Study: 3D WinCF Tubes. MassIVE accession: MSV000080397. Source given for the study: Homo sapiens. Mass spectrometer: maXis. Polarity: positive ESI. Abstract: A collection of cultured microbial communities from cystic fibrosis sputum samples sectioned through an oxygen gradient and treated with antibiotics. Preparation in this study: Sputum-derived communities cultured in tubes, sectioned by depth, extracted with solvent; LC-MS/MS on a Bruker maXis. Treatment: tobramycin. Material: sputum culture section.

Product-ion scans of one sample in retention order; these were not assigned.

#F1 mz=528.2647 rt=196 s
510.2582 ... 102
469.2751 ... 112
467.9153 ... 133
436.0468 ... 133
410.2475 ... 107
405.0060 ... 93
390.0214 ... 112
385.2349 ... 93
365.1186 ... 105
359.2624 ... 84
351.1216 ... 184
330.2108 ... 142
323.2545 ... 137
321.9299 ... 105
311.1855 ... 109
297.1113 ... 133
282.0693 ... 133
279.1423 ... 158
262.0941 ... 142
261.1328 ... 109
240.1956 ... 93
225.1220 ... 116
218.1528 ... 126
217.1178 ... 1000
217.0854 ... 100
199.1041 ... 216
189.1644 ... 121
188.9622 ... 88
171.0766 ... 98
146.0232 ... 114
144.0625 ... 102
130.0616 ... 91
127.0863 ... 174
120.0779 ... 146
115.0555 ... 158
113.0642 ... 153

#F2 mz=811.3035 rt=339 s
782.1143 ... 84
773.0513 ... 75
706.9499 ... 78
695.0501 ... 84
655.1195 ... 102
625.8920 ... 78
620.7999 ... 89
593.9500 ... 75
592.1636 ... 73
569.0631 ... 76
522.0039 ... 76
517.0290 ... 113
513.1086 ... 75
493.5668 ... 80
490.8061 ... 75
476.9927 ... 75
453.1848 ... 84
428.1418 ... 140
427.1385 ... 345
426.1435 ... 291
425.9399 ... 78
425.8415 ... 69
425.1347 ... 1000
422.9380 ... 107
422.2638 ... 69
411.8270 ... 82
409.1668 ... 65
384.9303 ... 100
362.8882 ... 102
355.1781 ... 85
351.0281 ... 93
320.9388 ... 118
293.2143 ... 89
240.2477 ... 80
240.0321 ... 105
184.0753 ... 87

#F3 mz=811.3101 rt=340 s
809.1282 ... 84
784.9243 ... 81
782.7983 ... 68
685.4043 ... 69
676.8907 ... 79
671.1725 ... 76
671.0283 ... 86
607.1612 ... 108
597.0643 ... 94
549.0042 ... 106
531.9610 ... 65
529.7991 ... 68
527.8016 ... 76
519.4456 ... 69
453.1976 ... 77
427.1347 ... 174
426.1361 ... 200
425.1345 ... 1000
374.1299 ... 82
354.9160 ... 71
353.4308 ... 63
350.9425 ... 108
290.0099 ... 87
283.1384 ... 115
282.1525 ... 71
234.1341 ... 89
228.9346 ... 79
218.0087 ... 111
213.1579 ... 63
184.0717 ... 111
176.0652 ... 115
171.1258 ... 63
171.0582 ... 73
158.0207 ... 69
148.0406 ... 87
134.9998 ... 63

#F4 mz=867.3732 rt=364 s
455.1681 ... 137
454.1723 ... 374
453.1689 ... 1000
438.1985 ... 35
437.1939 ... 141

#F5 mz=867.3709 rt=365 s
455.1700 ... 193
454.1706 ... 314
453.1679 ... 1000
437.1956 ... 40

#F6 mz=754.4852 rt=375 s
711.9655 ... 85
696.4778 ... 83
653.2701 ... 81
644.1719 ... 95
614.2313 ... 124
579.0804 ... 93
576.7437 ... 85
562.1525 ... 89
554.8803 ... 85
540.9354 ... 101
533.1089 ... 81
496.0706 ... 87
490.1731 ... 83
439.2035 ... 118
438.2050 ... 455
437.2935 ... 89
437.1942 ... 1000
426.3142 ... 133
424.8625 ... 95
408.9968 ... 85
402.3984 ... 81
379.3200 ... 110
378.1246 ... 85
345.0102 ... 87
341.0414 ... 110
338.9448 ... 104
337.2816 ... 103
337.2524 ... 81
336.2639 ... 83
335.0402 ... 116
226.1524 ... 104
195.0024 ... 137
190.0159 ... 116
184.0755 ... 433
174.1586 ... 153
135.0047 ... 114

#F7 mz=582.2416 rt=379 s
579.5146 ... 70
537.2972 ... 57
507.1597 ... 92
500.1023 ... 57
494.3267 ... 85
456.2071 ... 57
452.0811 ... 71
439.2068 ... 79
438.1959 ... 218
437.1948 ... 1000
432.0003 ... 76
401.9152 ... 61
386.0622 ... 77
381.0673 ... 59
353.2439 ... 86
332.1133 ... 86
330.9333 ... 64
323.0219 ... 91
321.1739 ... 62
312.0239 ... 62
304.1317 ... 85
303.1618 ... 67
303.1202 ... 92
303.0406 ... 76
298.8748 ... 97
291.0128 ... 57
275.8836 ... 68
270.1129 ... 61
258.8408 ... 61
235.9321 ... 65
232.8037 ... 98
201.1089 ... 59
200.9961 ... 79
176.9183 ... 77
162.0745 ... 64
134.0752 ... 80

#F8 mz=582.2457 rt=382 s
570.2305 ... 66
538.7823 ... 61
524.3913 ... 66
511.1071 ... 74
508.0787 ... 58
487.1316 ... 96
485.4439 ... 79
466.1839 ... 63
452.9989 ... 85
452.8255 ... 74
438.1959 ... 146
437.1929 ... 1000
424.7963 ... 61
398.8964 ... 61
390.1940 ... 84
380.0166 ... 71
378.9362 ... 103
360.0011 ... 87
351.9414 ... 76
349.1649 ... 71
319.0792 ... 82
318.9904 ... 77
303.1188 ... 84
290.0202 ... 88
287.0521 ... 74
270.9762 ... 63
251.0553 ... 72
250.0610 ... 59
229.0881 ... 69
214.0209 ... 88
166.0594 ... 80
142.9979 ... 56
139.0064 ... 92
133.0988 ... 69
132.9887 ... 71
98.9833 ... 82

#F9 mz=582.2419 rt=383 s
543.2166 ... 114
535.3782 ... 105
520.4569 ... 102
485.1596 ... 98
483.1126 ... 121
452.0731 ... 93
438.1899 ... 379
437.1936 ... 1000
405.9748 ... 86
402.8727 ... 150
380.7884 ... 148
379.1919 ... 93
378.9481 ... 124
373.0276 ... 105
357.1819 ... 86
349.3360 ... 148
330.9626 ... 145
320.9783 ... 138
317.2144 ... 114
295.0318 ... 95
294.0765 ... 100
289.0834 ... 90
285.9319 ... 133
264.0416 ... 157
263.0251 ... 138
259.1002 ... 112
251.0617 ... 107
184.0702 ... 126
176.0734 ... 169
168.0816 ... 90
167.0444 ... 207
158.0908 ... 102
153.0135 ... 83
130.0616 ... 183
109.0671 ... 133
107.0339 ... 114

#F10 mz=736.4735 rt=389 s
699.4334 ... 64
659.1506 ... 73
614.4373 ... 77
596.3653 ... 64
548.9066 ... 71
540.9947 ... 90
499.0629 ... 71
498.7166 ... 69
495.4325 ... 72
471.9659 ... 62
471.2363 ... 62
462.2094 ... 64
459.1673 ... 79
439.1928 ... 69
438.1977 ... 254
437.1942 ... 1000
421.9741 ... 66
415.8063 ... 71
401.9234 ... 67
358.2005 ... 63
322.2729 ... 207
322.1331 ... 81
321.0244 ... 62
309.2702 ... 72
308.9347 ... 101
293.2247 ... 86
242.1063 ... 62
233.0246 ... 75
191.8780 ... 62
190.9182 ... 60
186.0794 ... 64
185.0774 ... 67
184.0715 ... 376
168.0325 ... 68
140.0701 ... 83
124.9974 ... 67

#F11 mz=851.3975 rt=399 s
849.3568 ... 98
807.9931 ... 108
797.2479 ... 92
731.3813 ... 90
728.1593 ... 96
703.0240 ... 96
691.1000 ... 133
679.4075 ... 88
663.5936 ... 112
641.1428 ... 137
640.1516 ... 90
634.2406 ... 104
610.7380 ... 96
596.9728 ... 108
578.0520 ... 88
577.4977 ... 94
518.3465 ... 92
508.1995 ... 100
504.2190 ... 104
470.7621 ... 92
439.1991 ... 104
438.1952 ... 251
437.2389 ... 143
437.1934 ... 1000
429.1236 ... 90
388.3235 ... 86
375.1923 ... 90
362.0523 ... 92
346.7105 ... 137
297.2348 ... 127
294.0697 ... 125
268.1110 ... 141
251.9539 ... 112
177.0534 ... 100
117.1095 ... 153
104.1030 ... 114

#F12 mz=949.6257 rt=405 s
802.7874 ... 128
708.1364 ... 100
667.1584 ... 121
595.1877 ... 105
593.2349 ... 100
592.2314 ... 105
584.2203 ... 96
580.3254 ... 98
576.0283 ... 98
525.2715 ... 100
519.3175 ... 132
518.4056 ... 98
518.3231 ... 203
499.3439 ... 105
498.3582 ... 109
498.2570 ... 116
497.3423 ... 447
497.0899 ... 128
496.3419 ... 1000
478.3288 ... 155
463.1383 ... 98
459.2962 ... 109
459.2536 ... 148
440.1210 ... 128
427.2057 ... 114
371.1647 ... 114
351.2452 ... 112
340.3042 ... 109
336.0237 ... 109
299.9592 ... 125
298.0309 ... 155
210.0903 ... 159
184.0722 ... 273
168.0458 ... 125
163.0406 ... 132
104.1098 ... 144

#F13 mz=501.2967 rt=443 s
462.2686 ... 120
461.2646 ... 1000
461.0859 ... 38
458.5198 ... 34
443.2592 ... 101
341.3602 ... 31
341.3010 ... 34
335.3052 ... 33
292.2417 ... 37
177.1141 ... 32
147.0771 ... 39
138.9735 ... 36
133.0933 ... 35
120.9641 ... 46

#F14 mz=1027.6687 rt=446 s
989.7170 ... 100
958.2707 ... 100
922.5621 ... 108
919.1418 ... 100
914.4650 ... 140
910.5139 ... 125
892.1626 ... 103
881.5457 ... 128
814.5609 ... 120
782.5903 ... 185
780.5427 ... 108
744.5031 ... 142
736.4811 ... 122
729.5170 ... 140
726.5563 ... 108
725.5546 ... 114
706.3167 ... 111
660.4020 ... 182
604.3047 ... 105
562.3406 ... 188
562.2888 ... 154
548.3637 ... 103
547.3587 ... 271
546.3549 ... 1000
525.3799 ... 122
524.3687 ... 114
519.4054 ... 145
506.3637 ... 134
487.2828 ... 148
465.2404 ... 105
424.3829 ... 179
367.0509 ... 114
316.1425 ... 157
184.0702 ... 120
105.1094 ... 177
104.1069 ... 353

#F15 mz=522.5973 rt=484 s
522.5947 ... 1000
517.4088 ... 42
504.4995 ... 43
501.4857 ... 74
484.2399 ... 94
483.2518 ... 97
476.3721 ... 97
476.1508 ... 99
462.6708 ... 74
437.0889 ... 72
425.3863 ... 87
415.1415 ... 65
412.2022 ... 65
390.2095 ... 60
387.2856 ... 51
383.2318 ... 112
381.3351 ... 105
373.1001 ... 101
361.3373 ... 105
341.2536 ... 97
317.2281 ... 72
317.1892 ... 60
313.2857 ... 72
282.2827 ... 70
264.2706 ... 88
247.0741 ... 112
235.0932 ... 87
227.1754 ... 76
214.0207 ... 87
209.1543 ... 85
208.0318 ... 61
184.0746 ... 119
176.0653 ... 107
131.1178 ... 92
124.9995 ... 130
98.9852 ... 123

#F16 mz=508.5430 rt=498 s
508.5447 ... 1000
506.5596 ... 64
496.8266 ... 46
491.2726 ... 74
462.4097 ... 62
452.3288 ... 61
451.3346 ... 69
406.3546 ... 62
369.3426 ... 68
357.7600 ... 63
354.3616 ... 48
348.9788 ... 56
332.2144 ... 63
320.3192 ... 76
311.1885 ... 75
286.3113 ... 56
284.2929 ... 75
284.2263 ... 81
266.1351 ... 61
260.9460 ... 48
259.2725 ... 54
256.2609 ... 169
255.0900 ... 61
243.0875 ... 52
215.0600 ... 75
202.0683 ... 59
199.0572 ... 102
198.0757 ... 74
193.0608 ... 70
152.9861 ... 80
144.0527 ... 74
132.1006 ... 54
123.0314 ... 67
101.0187 ... 66
86.0946 ... 50
48.0582 ... 49

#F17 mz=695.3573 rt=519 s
677.2725 ... 64
675.5110 ... 58
660.4191 ... 71
660.3019 ... 60
659.3687 ... 62
659.2852 ... 1000
651.1066 ... 55
639.3176 ... 100
638.3029 ... 192
637.3040 ... 590
583.2509 ... 60
582.2485 ... 438
581.2430 ... 407
563.4910 ... 60
554.5471 ... 61
552.5275 ... 93
551.4980 ... 86
525.1758 ... 114
486.2155 ... 54
483.3264 ... 57
458.2562 ... 77
450.1603 ... 65
449.1655 ... 51
413.3091 ... 51
393.0817 ... 183
389.2051 ... 73
363.1991 ... 52
315.2699 ... 61
305.2387 ... 65
265.2768 ... 62
249.1534 ... 52
223.0864 ... 64
184.0735 ... 189
181.1475 ... 61
164.1182 ... 54
126.0709 ... 76

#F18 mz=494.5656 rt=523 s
494.5645 ... 1000
492.4243 ... 31
491.3442 ... 40
490.5338 ... 56
479.3799 ... 53
460.8091 ... 44
421.2968 ... 49
416.1026 ... 35
389.2290 ... 32
387.2861 ... 54
339.2973 ... 60
319.2393 ... 50
307.9225 ... 43
270.8717 ... 63
264.2678 ... 55
259.7887 ... 59
249.1253 ... 43
243.2089 ... 56
226.2509 ... 83
188.1406 ... 43
184.0999 ... 78
184.0765 ... 104
177.0693 ... 61
162.0545 ... 49

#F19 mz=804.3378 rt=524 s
802.6069 ... 95
801.5757 ... 47
800.5739 ... 42
787.5945 ... 38
784.5850 ... 47
749.5147 ... 69
671.3892 ... 32
663.5266 ... 35
661.6077 ... 48
661.2928 ... 37
660.2904 ... 111
659.2909 ... 243
638.3036 ... 33
625.5152 ... 39
623.4972 ... 47
620.6035 ... 36
617.5175 ... 48
605.5364 ... 36
450.7635 ... 32
365.2210 ... 33
341.3273 ... 35
264.2663 ... 42
245.2155 ... 41
219.1750 ... 34
185.0751 ... 61
184.0729 ... 1000
174.7885 ... 34
169.1553 ... 32
168.0400 ... 97
167.0465 ... 55
166.0575 ... 49
153.1240 ... 33
151.0116 ... 34
137.1680 ... 35
112.9268 ... 39
86.0967 ... 40

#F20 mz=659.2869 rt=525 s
659.2863 ... 1000
657.5893 ... 49
653.8835 ... 39
640.3190 ... 51
639.3040 ... 52
638.3136 ... 75
584.2457 ... 105
583.2488 ... 95
582.2510 ... 50
581.2379 ... 36
568.7547 ... 40
545.3584 ... 36
527.1934 ... 35
526.1871 ... 46
470.1448 ... 38
455.1758 ... 42
441.2755 ... 44
431.0711 ... 49
425.8783 ... 37
404.2338 ... 46
394.0765 ... 44
393.0801 ... 46
391.1720 ... 37
364.3589 ... 39
337.0202 ... 36
282.2760 ... 40
274.1824 ... 42
263.1278 ... 40
230.7337 ... 43
218.8724 ... 35
191.1680 ... 37
190.1634 ... 39
181.0456 ... 41
176.1075 ... 50
149.0848 ... 37
111.0796 ... 37

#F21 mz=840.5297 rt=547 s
838.6098 ... 179
838.5654 ... 124
837.5483 ... 135
797.4665 ... 110
784.5590 ... 99
783.5616 ... 157
782.5713 ... 251
781.5369 ... 94
780.5870 ... 103
779.4904 ... 103
740.5974 ... 96
722.4521 ... 92
685.5558 ... 94
662.6412 ... 97
655.4948 ... 135
654.5430 ... 97
589.2364 ... 102
578.5150 ... 188
577.5208 ... 163
496.4243 ... 107
455.9444 ... 103
409.2175 ... 94
398.9442 ... 94
340.3035 ... 102
339.2922 ... 102
329.1136 ... 97
318.1993 ... 107
304.0107 ... 94
282.2799 ... 133
241.7416 ... 97
229.9284 ... 92
191.9992 ... 116
186.0767 ... 113
184.0728 ... 1000
125.1009 ... 116
125.0028 ... 105

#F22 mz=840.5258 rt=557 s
838.6668 ... 83
837.6918 ... 199
837.6161 ... 84
785.4369 ... 129
785.1080 ... 90
783.5895 ... 92
782.5663 ... 130
779.6534 ... 89
664.4789 ... 107
661.4537 ... 200
655.5093 ... 87
653.5330 ... 160
603.5259 ... 80
578.5233 ... 117
577.5203 ... 179
538.7358 ... 79
522.6108 ... 114
461.2822 ... 83
443.3701 ... 76
333.1102 ... 82
306.9810 ... 86
297.0905 ... 84
293.2722 ... 73
273.1828 ... 86
264.2692 ... 113
258.1345 ... 79
252.2763 ... 76
229.1482 ... 84
184.1050 ... 109
184.0741 ... 1000
183.0197 ... 76
170.2091 ... 99
147.0819 ... 93
98.9833 ... 100
93.0718 ... 76
85.0997 ... 79

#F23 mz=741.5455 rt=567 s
741.5437 ... 148
683.4877 ... 177
682.4774 ... 315
681.5049 ... 135
680.4911 ... 133
642.4767 ... 104
604.5400 ... 359
603.6642 ... 146
603.5334 ... 995
602.5184 ... 130
601.5218 ... 245
600.5017 ... 153
599.5032 ... 297
586.6718 ... 108
578.5235 ... 126
577.5156 ... 157
558.4841 ... 241
556.5081 ... 306
441.3050 ... 103
428.2596 ... 112
321.2524 ... 128
283.2790 ... 110
265.2530 ... 130
263.2409 ... 115
230.1484 ... 126
188.0819 ... 108
185.0779 ... 150
184.0740 ... 1000
175.1013 ... 121
164.0066 ... 104
146.9837 ... 142
133.0804 ... 112
124.9951 ... 115
123.1176 ... 110
119.0882 ... 124
97.1036 ... 106

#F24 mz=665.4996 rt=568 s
665.5051 ... 1000
663.5075 ... 149
663.4592 ... 151
662.4771 ... 154
625.5540 ... 123
525.6255 ... 132
525.5663 ... 128
524.5040 ... 362
523.4770 ... 142
503.5223 ... 121
496.2609 ... 132
495.2531 ... 232
455.4094 ... 144
448.9168 ... 123
412.2831 ... 142
410.2593 ... 121
377.6718 ... 118
369.2628 ... 113
353.2336 ... 201
313.3104 ... 132
313.2843 ... 132
284.2903 ... 135
282.2762 ... 149
280.2625 ... 121
265.2726 ... 140
263.1602 ... 163
237.2210 ... 135
178.0704 ... 180
177.1136 ... 137
173.9327 ... 177
147.1142 ... 147
140.0748 ... 130
138.1359 ... 151
138.0495 ... 137
126.0530 ... 144
97.1016 ... 128

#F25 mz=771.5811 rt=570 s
771.5704 ... 213
769.6495 ... 58
769.5928 ... 92
768.5875 ... 79
768.5474 ... 50
760.5820 ... 160
757.5511 ... 88
756.5548 ... 103
754.5164 ... 61
752.5029 ... 52
725.5276 ... 49
724.4786 ... 66
709.6434 ... 55
680.4179 ... 50
629.5342 ... 145
628.6258 ... 68
628.5355 ... 69
627.5395 ... 53
626.5037 ... 50
594.5950 ... 54
592.5614 ... 88
587.4186 ... 56
577.5166 ... 50
575.5978 ... 51
574.5872 ... 52
495.1894 ... 58
485.9961 ... 57
468.3626 ... 56
455.3503 ... 49
264.1578 ... 49
252.1558 ... 49
195.0022 ... 107
185.0775 ... 101
184.0749 ... 1000
157.1175 ... 54
142.0202 ... 65

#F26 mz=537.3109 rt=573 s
537.3137 ... 1000
535.5977 ... 102
533.9352 ... 94
522.5337 ... 98
519.5266 ... 121
519.4329 ... 92
518.5679 ... 100
508.5851 ... 111
499.2634 ... 109
484.8009 ... 102
434.7116 ... 115
434.2434 ... 102
373.0700 ... 107
360.2619 ... 90
311.2945 ... 109
300.3033 ... 102
299.3178 ... 111
298.2743 ... 90
284.2993 ... 121
283.1857 ... 100
282.2780 ... 389
281.2959 ... 102
267.1453 ... 111
267.0056 ... 168
264.2727 ... 473
255.2908 ... 90
221.2615 ... 104
203.1639 ... 119
189.0826 ... 146
188.0780 ... 92
184.0811 ... 133
183.0791 ... 121
179.1227 ... 104
138.1127 ... 111
105.0667 ... 104
97.1017 ... 107

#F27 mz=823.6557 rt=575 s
821.5905 ... 111
819.6222 ... 98
765.4974 ... 176
763.4777 ... 275
754.6135 ... 127
742.9459 ... 100
697.4850 ... 138
645.5179 ... 109
642.5149 ... 119
641.5028 ... 137
640.4989 ... 127
619.5372 ... 98
591.6216 ... 98
530.2885 ... 118
522.3602 ... 113
476.3154 ... 105
467.2956 ... 100
442.3269 ... 143
441.3297 ... 367
425.3328 ... 148
424.3293 ... 361
423.4203 ... 161
423.3231 ... 1000
305.9751 ... 192
261.0809 ... 142
227.1244 ... 113
189.1122 ... 103
186.0726 ... 101
185.0771 ... 193
184.1076 ... 106
184.0732 ... 953
183.9431 ... 108
134.1004 ... 101
124.9972 ... 106
120.9632 ... 103
104.0460 ... 106

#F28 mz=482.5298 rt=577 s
482.5261 ... 1000
480.6943 ... 131
480.5445 ... 694
480.4720 ... 346
480.3849 ... 103
466.5354 ... 123
464.5118 ... 94
443.3490 ... 103
440.3530 ... 114
402.2020 ... 120
401.2458 ... 151
379.3268 ... 123
373.1844 ... 143
372.2557 ... 140
358.2002 ... 100
341.2094 ... 103
335.2577 ... 94
327.2945 ... 123
309.3363 ... 126
303.1166 ... 94
283.3223 ... 86
282.3294 ... 197
282.3060 ... 140
281.0516 ... 169
258.2791 ... 229
254.2892 ... 123
242.2917 ... 183
240.2600 ... 131
217.1964 ... 211
211.2437 ... 91
177.1113 ... 214
170.0223 ... 169
154.1242 ... 149
140.0717 ... 140
101.0707 ... 174
85.0245 ... 149

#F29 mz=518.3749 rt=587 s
516.1438 ... 318
515.4485 ... 216
515.3527 ... 195
486.3510 ... 208
475.3101 ... 250
474.3224 ... 212
473.3331 ... 331
473.3203 ... 212
473.3093 ... 246
456.1225 ... 259
419.2671 ... 208
418.2575 ... 326
417.2571 ... 742
395.1613 ... 275
389.4366 ... 195
362.2021 ... 322
361.1927 ... 1000
343.1292 ... 220
339.3141 ... 225
306.1320 ... 220
305.1329 ... 369
291.8783 ... 208
270.3115 ... 691
264.2708 ... 246
256.2537 ... 191
249.0624 ... 437
247.2399 ... 208
230.1213 ... 242
220.0240 ... 263
184.0694 ... 212
183.1623 ... 254
171.1207 ... 246
147.0555 ... 216
139.1096 ... 280
105.0686 ... 203
101.0728 ... 242

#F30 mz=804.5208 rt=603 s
802.6116 ... 106
802.5644 ... 155
801.6093 ... 86
787.4993 ... 78
786.5131 ... 76
768.4715 ... 55
765.6142 ... 50
749.5095 ... 120
694.7994 ... 49
662.4725 ... 60
633.5047 ... 56
625.5216 ... 102
623.5165 ... 123
622.6014 ... 96
619.5361 ... 66
577.5203 ... 55
564.3693 ... 49
521.5367 ... 54
521.3595 ... 55
465.1460 ... 50
451.1479 ... 54
294.0287 ... 56
292.0143 ... 49
284.9948 ... 51
283.9991 ... 108
267.9742 ... 48
267.0080 ... 94
239.0601 ... 53
206.0527 ... 53
184.0743 ... 1000
177.1169 ... 51
164.0088 ... 49
155.1008 ... 53
146.9808 ... 59
86.0948 ... 52
59.9907 ... 51

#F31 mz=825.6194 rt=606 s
825.6208 ... 822
823.6464 ... 191
823.5833 ... 208
823.2708 ... 199
821.6632 ... 183
807.5118 ... 172
767.4402 ... 197
764.5043 ... 344
757.5479 ... 188
756.5063 ... 194
727.5700 ... 235
697.4868 ... 188
688.6312 ... 164
648.6422 ... 219
648.6043 ... 186
639.4886 ... 290
630.6229 ... 183
600.2805 ... 180
523.3685 ... 156
521.3627 ... 158
466.5323 ... 156
438.1669 ... 186
339.2889 ... 169
306.9903 ... 292
305.9837 ... 880
265.2740 ... 158
264.2702 ... 587
263.2672 ... 183
208.0036 ... 158
206.0571 ... 172
185.0762 ... 199
184.0738 ... 1000
155.1059 ... 188
146.9822 ... 306
139.0418 ... 172
97.1077 ... 188

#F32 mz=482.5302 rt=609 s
482.5310 ... 1000
480.5465 ... 543
471.8325 ... 84
471.1548 ... 97
466.5320 ... 88
443.2285 ... 86
442.3125 ... 86
441.3108 ... 128
436.4955 ... 91
421.4561 ... 109
420.1715 ... 93
392.3138 ... 91
363.8665 ... 93
326.3105 ... 99
312.0419 ... 101
311.8593 ... 133
291.1319 ... 88
286.3052 ... 118
270.2767 ... 101
268.9873 ... 91
258.2818 ... 97
256.3144 ... 97
256.2667 ... 86
254.2842 ... 301
231.2507 ... 82
230.2422 ... 101
228.2257 ... 135
226.2522 ... 124
184.9803 ... 114
176.0656 ... 107
172.0400 ... 95
162.9922 ... 88
151.0796 ... 103
148.1230 ... 88
109.0983 ... 82
105.0728 ... 139

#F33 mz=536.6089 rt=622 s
536.6118 ... 1000
499.2710 ... 108
497.2770 ... 175
493.5637 ... 111
492.5651 ... 126
490.4051 ... 102
441.2586 ... 119
441.2112 ... 155
422.2268 ... 131
421.2348 ... 109
419.2706 ... 109
415.7936 ... 97
399.3446 ... 117
371.1633 ... 97
363.1732 ... 221
326.9708 ... 126
307.1018 ... 111
286.3315 ... 104
284.2918 ... 170
283.2787 ... 137
282.3165 ... 161
282.2780 ... 537
281.2901 ... 137
264.2698 ... 177
254.2831 ... 113
253.8534 ... 108
252.0544 ... 99
251.0455 ... 100
212.2387 ... 128
191.8970 ... 95
190.0181 ... 108
182.0741 ... 106
147.9220 ... 100
135.0043 ... 109
112.0917 ... 124
95.1254 ... 120

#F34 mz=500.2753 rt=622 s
500.2779 ... 1000
498.4896 ... 149
498.4214 ... 252
497.5717 ... 419
497.3452 ... 261
497.2876 ... 252
496.5475 ... 239
460.3602 ... 194
458.2471 ... 144
456.3130 ... 171
442.2864 ... 257
422.2349 ... 180
393.9486 ... 230
388.3737 ... 144
387.1759 ... 288
386.7927 ... 216
370.3136 ... 189
361.2804 ... 225
318.0995 ... 293
295.0825 ... 257
288.9916 ... 194
285.8070 ... 230
273.3173 ... 243
264.2640 ... 198
259.1061 ... 153
254.2779 ... 212
244.8418 ... 162
237.2590 ... 203
219.1783 ... 243
192.1008 ... 158
190.0126 ... 167
186.8772 ... 171
157.0849 ... 194
101.0687 ... 284

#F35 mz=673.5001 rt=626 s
673.5024 ... 1000
671.4888 ... 181
670.4733 ... 79
669.5673 ... 80
630.5462 ... 82
602.3613 ... 80
586.7010 ... 79
580.0896 ... 96
576.5125 ... 77
561.4264 ... 120
537.5328 ... 80
536.5021 ... 149
481.3141 ... 96
477.4101 ... 121
468.2207 ... 79
451.1395 ... 79
418.0917 ... 79
391.1961 ... 84
380.3268 ... 123
351.3004 ... 84
343.3282 ... 79
339.2885 ... 89
335.2200 ... 152
326.2206 ... 84
320.2273 ... 79
285.2834 ... 111
259.1642 ... 94
251.1404 ... 164
195.0994 ... 92
164.0928 ... 87
151.1112 ... 92
149.0292 ... 101
146.9832 ... 118
133.0851 ... 96
132.1008 ... 111
125.0952 ... 99

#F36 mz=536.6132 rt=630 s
536.6122 ... 923
534.5202 ... 92
521.3071 ... 198
520.5947 ... 92
520.5494 ... 86
516.4982 ... 95
493.5490 ... 110
492.5580 ... 179
492.5097 ... 103
379.8128 ... 107
357.7243 ... 127
336.8131 ... 105
336.3340 ... 88
327.3321 ... 97
299.7248 ... 101
299.3088 ... 219
284.2934 ... 204
283.2822 ... 237
282.3508 ... 88
282.2798 ... 1000
281.2993 ... 469
281.2496 ... 97
270.3134 ... 93
270.1696 ... 108
265.2778 ... 159
264.2676 ... 185
264.0522 ... 105
252.1283 ... 120
226.2576 ... 90
176.0714 ... 142
138.0524 ... 131
135.8702 ... 146
132.1042 ... 140
121.1038 ... 107
98.0918 ... 92
89.0622 ... 148

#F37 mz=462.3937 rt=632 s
462.3951 ... 1000
460.4088 ... 210
457.8914 ... 111
453.5291 ... 136
452.3530 ... 99
441.4941 ... 130
433.3289 ... 130
421.3437 ... 139
420.3489 ... 361
393.1810 ... 105
389.3865 ... 191
369.9593 ... 130
351.3198 ... 164
341.0087 ... 139
339.2014 ... 102
334.1787 ... 136
325.1450 ... 111
309.1277 ... 93
303.1454 ... 142
297.3004 ... 148
288.2295 ... 142
278.9072 ... 161
276.7898 ... 108
270.3098 ... 154
265.1026 ... 213
242.2946 ... 139
213.1266 ... 161
210.0990 ... 120
184.8859 ... 133
172.9672 ... 136
162.0775 ... 136
162.0497 ... 185
154.0803 ... 176
85.1036 ... 182

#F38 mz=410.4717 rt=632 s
410.4748 ... 1000
400.6700 ... 70
393.2993 ... 83
367.1468 ... 88
333.1512 ... 145
324.1958 ... 123
323.1622 ... 134
299.9420 ... 119
266.1361 ... 59
264.2747 ... 116
256.2671 ... 66
251.0433 ... 132
242.2872 ... 116
213.1179 ... 88
200.2450 ... 70
176.1556 ... 123
168.0278 ... 57
124.9977 ... 123
124.1236 ... 53
121.1014 ... 136
105.0729 ... 94
92.0584 ... 108

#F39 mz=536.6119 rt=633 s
536.6179 ... 334
534.7570 ... 55
521.3912 ... 77
521.3066 ... 56
517.5718 ... 67
493.5582 ... 50
492.5521 ... 84
409.8126 ... 49
350.3546 ... 71
342.3122 ... 51
338.9699 ... 49
309.1094 ... 57
303.8684 ... 59
300.3084 ... 111
299.3066 ... 260
293.2928 ... 55
284.3406 ... 49
284.2966 ... 53
283.2827 ... 150
282.2798 ... 1000
281.2931 ... 211
271.3101 ... 70
271.2774 ... 109
268.2931 ... 57
265.1377 ... 50
263.7572 ... 54
256.2689 ... 77
254.2941 ... 50
254.2510 ... 108
207.0954 ... 56
175.0251 ... 49
168.0969 ... 53
135.1107 ... 54
96.0798 ... 75
89.0618 ... 75
83.0836 ... 63

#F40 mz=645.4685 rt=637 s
645.4709 ... 1000
643.5161 ... 123
643.4836 ... 174
643.4282 ... 145
522.5956 ... 138
507.3799 ... 114
483.2599 ... 154
391.2480 ... 130
389.2255 ... 191
342.3299 ... 105
340.9117 ... 112
339.2891 ... 134
336.0732 ... 136
335.2126 ... 220
333.2032 ... 149
321.2375 ... 121
314.3134 ... 121
313.2702 ... 145
309.2730 ... 105
280.2620 ... 103
265.2632 ... 110
264.2724 ... 127
262.2481 ... 169
250.9760 ... 147
239.2378 ... 119
228.1079 ... 112
221.1425 ... 108
215.1211 ... 132
181.0802 ... 119
177.1110 ... 145
177.0635 ... 149
168.9585 ... 125
156.8183 ... 147
126.1041 ... 114
112.0937 ... 145
98.9811 ... 105
